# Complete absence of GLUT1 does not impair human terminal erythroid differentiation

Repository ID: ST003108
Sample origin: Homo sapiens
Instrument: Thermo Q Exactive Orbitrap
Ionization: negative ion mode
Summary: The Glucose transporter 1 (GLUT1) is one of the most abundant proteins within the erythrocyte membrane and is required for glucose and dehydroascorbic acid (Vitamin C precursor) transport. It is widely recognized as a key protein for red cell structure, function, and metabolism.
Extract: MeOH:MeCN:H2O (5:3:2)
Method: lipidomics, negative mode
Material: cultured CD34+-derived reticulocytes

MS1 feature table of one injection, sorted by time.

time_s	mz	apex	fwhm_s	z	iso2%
149	1065.653	1.6e5	2	1	-
149	556.304	1.5e5	2	-	-
149	836.481	1.5e5	2	1	-
149	1121.645	1.2e5	3	1	-
149	449.255	1.1e5	2	-	-
149	597.343	1.1e5	3	-	-
149	437.267	8.8e4	3	-	-
149	634.373	8.2e4	7	-	-
149	393.228	6.1e4	2	-	-
149	552.331	5.1e4	2	-	-
149	520.303	3.5e4	3	-	-
149	822.551	3.0e4	3	-	-
149	676.384	3.0e4	4	-	-
149	688.382	2.4e4	3	-	-
149	672.389	2.4e4	5	-	-
149	367.285	2.4e4	5	-	-
149	567.297	1.5e4	4	-	-
149	447.064	1.7e5	2	1	24
149	673.396	1.1e5	3	1	-
149	694.430	9.3e4	3	1	-
149	225.007	9.3e4	3	-	-
149	509.327	8.3e4	3	1	-
149	494.325	8.1e4	4	1	-
149	327.254	8.0e4	4	-	-
149	664.383	7.8e4	8	1	-
149	622.373	5.5e4	5	-	-
149	602.348	3.1e4	8	-	-
149	737.393	2.2e4	2	-	-
149	660.389	1.9e4	6	-	-
149	168.066	1.9e4	8	-	-
149	425.327	1.8e4	6	-	-
150	678.435	1.6e5	3	1	-
150	457.317	1.4e5	3	1	-
150	675.411	6.7e4	3	1	-
150	383.317	4.1e4	2	-	-
150	892.519	3.6e4	7	-	-
150	746.425	2.8e4	14	-	-
150	335.221	2.6e4	3	-	-
150	638.404	1.4e5	3	1	-
150	419.257	1.1e5	2	-	-
150	306.135	8.0e4	3	-	-
150	627.390	7.5e4	2	-	-
150	534.320	7.4e4	2	-	-
150	678.399	6.7e4	10	-	-
150	481.300	6.3e4	6	-	-
150	647.380	5.0e4	2	-	-
150	710.375	5.0e4	2	-	-
150	648.387	5.0e4	4	-	-
150	550.351	3.2e4	3	-	-
150	766.488	2.6e4	7	-	-
150	722.424	2.2e4	2	-	-
151	492.345	5.7e4	3	-	-
151	815.511	3.7e4	2	-	-
151	790.451	2.4e4	2	-	-
151	299.026	1.8e4	2	-	-
152	592.362	1.4e5	3	1	-
152	594.378	1.3e5	4	1	-
152	466.294	6.1e4	3	-	-
152	504.310	5.8e4	4	-	-
152	690.399	5.0e4	4	-	-
152	890.505	4.9e4	9	-	-
152	146.862	4.0e4	35	-	-
152	720.446	3.3e4	7	-	-
152	389.270	3.1e4	4	-	-
152	758.426	2.8e4	3	-	-
152	548.336	2.7e4	3	-	-
152	605.367	2.4e4	3	-	-
152	211.946	1.8e4	4	-	-
152	325.079	1.3e5	2	-	-
152	564.368	8.1e4	5	1	-
152	722.462	4.5e4	10	-	-
152	704.413	4.4e4	10	-	-
152	730.430	2.3e4	6	-	-
152	888.489	1.9e4	3	-	-
152	257.150	1.7e4	5	-	-
153	753.434	1.1e5	2	1	-
153	651.390	9.7e4	2	1	-
153	560.335	9.4e4	3	-	-
153	486.380	8.3e4	2	-	-
153	552.367	5.9e4	4	-	-
153	705.378	4.2e4	2	-	-
153	411.348	3.4e4	6	-	-
153	507.369	3.3e4	2	-	-
153	463.285	3.1e4	3	-	-
153	702.398	3.0e4	3	-	-
153	421.296	1.6e5	2	-	-
153	524.351	1.2e5	2	-	-
153	725.427	1.0e5	4	1	-
153	836.566	9.5e4	3	1	-
153	323.220	7.4e4	3	-	-
153	618.379	5.1e4	7	-	-
153	628.362	4.8e4	4	-	-
153	406.273	4.7e4	23	-	-
153	554.383	4.1e4	3	-	-
153	471.333	3.5e4	7	-	-
153	341.306	3.5e4	3	-	-
153	554.325	3.0e4	3	-	-
153	180.102	2.9e4	67	-	-
153	228.124	2.9e4	107	-	-
153	218.876	2.6e4	40	-	-
153	220.146	2.5e4	7	-	-
153	891.508	2.4e4	6	-	-
154	562.352	1.4e5	3	1	-
154	575.340	4.7e4	3	-	-
154	922.566	3.7e4	8	-	-
154	594.342	2.8e4	2	-	-
154	163.839	1.9e4	5	-	-
154	489.250	1.9e4	8	-	-
155	811.475	8.6e4	2	1	-
155	763.420	8.5e4	2	-	-
155	491.316	6.8e4	2	-	-
155	887.427	5.8e4	2	-	-
155	734.460	5.6e4	4	-	-
155	413.291	4.6e4	2	-	-
155	229.144	2.6e4	78	-	-
155	920.551	2.2e4	5	-	-
155	908.587	1.1e5	6	-	-
155	381.337	1.1e5	4	-	-
155	361.236	9.6e4	3	-	-
155	735.415	4.8e4	4	-	-
155	820.498	2.9e4	5	-	-
155	905.558	2.6e4	9	-	-
155	750.406	1.3e5	5	1	-
155	759.337	9.1e4	4	-	-
155	680.415	8.8e4	5	-	-
155	437.267	7.7e4	4	-	-
155	876.523	7.7e4	8	1	-
155	667.357	6.4e4	3	-	-
155	724.389	6.3e4	3	-	-
155	290.969	6.1e4	6	-	-
155	666.398	5.5e4	3	-	-
155	951.546	3.8e4	7	-	-
155	902.539	3.6e4	7	-	-
156	874.508	1.7e5	5	1	-
156	596.355	1.1e5	4	-	-
156	371.066	9.9e4	4	-	-
156	588.367	9.8e4	4	-	-
156	906.571	9.6e4	9	1	-
156	872.493	6.6e4	5	-	-
156	327.290	6.5e4	3	-	-
156	478.253	6.3e4	18	-	-
156	748.439	4.7e4	7	-	-
156	948.582	4.4e4	5	-	-
156	844.497	3.8e4	7	-	-
156	805.509	3.6e4	5	-	-
156	846.514	3.5e4	8	-	-
156	949.529	3.5e4	7	-	-
156	183.004	3.5e4	19	-	-
156	844.536	3.2e4	5	-	-
156	145.086	2.7e4	80	-	-
158	301.217	1.1e5	5	-	-
158	590.382	7.3e4	4	-	-
158	485.348	7.0e4	4	-	-
158	1027.161	5.6e4	10	-	-
158	450.299	4.6e4	4	-	-
158	889.564	4.5e4	18	-	-
158	375.181	3.2e4	19	-	-
158	968.194	3.0e4	4	-	-
158	816.538	2.9e4	5	-	-
158	870.550	2.7e4	5	-	-
158	864.560	1.5e5	6	1	-
158	608.394	1.4e5	5	1	-
158	539.337	1.3e5	5	-	-
158	754.489	8.9e4	4	-	-
158	610.409	8.7e4	3	-	-
158	818.483	5.1e4	8	-	-
158	904.556	4.8e4	9	-	-
158	744.446	4.3e4	4	-	-
158	800.470	3.7e4	5	-	-
158	301.145	3.3e4	34	-	-
158	199.097	3.2e4	36	-	-
158	792.505	3.1e4	5	-	-
158	257.139	2.8e4	5	-	-
158	270.252	2.4e4	38	-	-
158	594.123	2.3e4	7	-	-
159	717.408	1.0e5	8	-	-
159	604.362	7.4e4	3	-	-
160	787.517	1.5e5	4	-	-
160	225.024	1.5e5	3	-	-
160	850.579	1.3e5	5	-	-
160	880.592	1.3e5	5	1	-
160	802.487	8.6e4	8	-	-
160	269.151	6.9e4	113	-	-
160	241.056	6.8e4	5	-	-
160	804.504	6.3e4	11	-	-
160	240.058	6.1e4	9	-	-
160	933.536	4.1e4	10	-	-
160	482.254	3.7e4	25	-	-
160	298.047	3.3e4	10	-	-
160	225.149	2.4e4	17	-	-
161	140.071	1.5e5	34	-	-
161	606.379	1.3e5	4	-	-
161	965.195	1.2e5	4	-	-
161	171.884	1.2e5	18	-	-
161	170.118	1.2e5	34	-	-
161	183.113	1.2e5	5	-	-
161	407.265	1.1e5	19	-	-
161	184.097	8.4e4	4	-	-
161	412.343	8.3e4	5	-	-
161	141.066	7.3e4	5	-	-
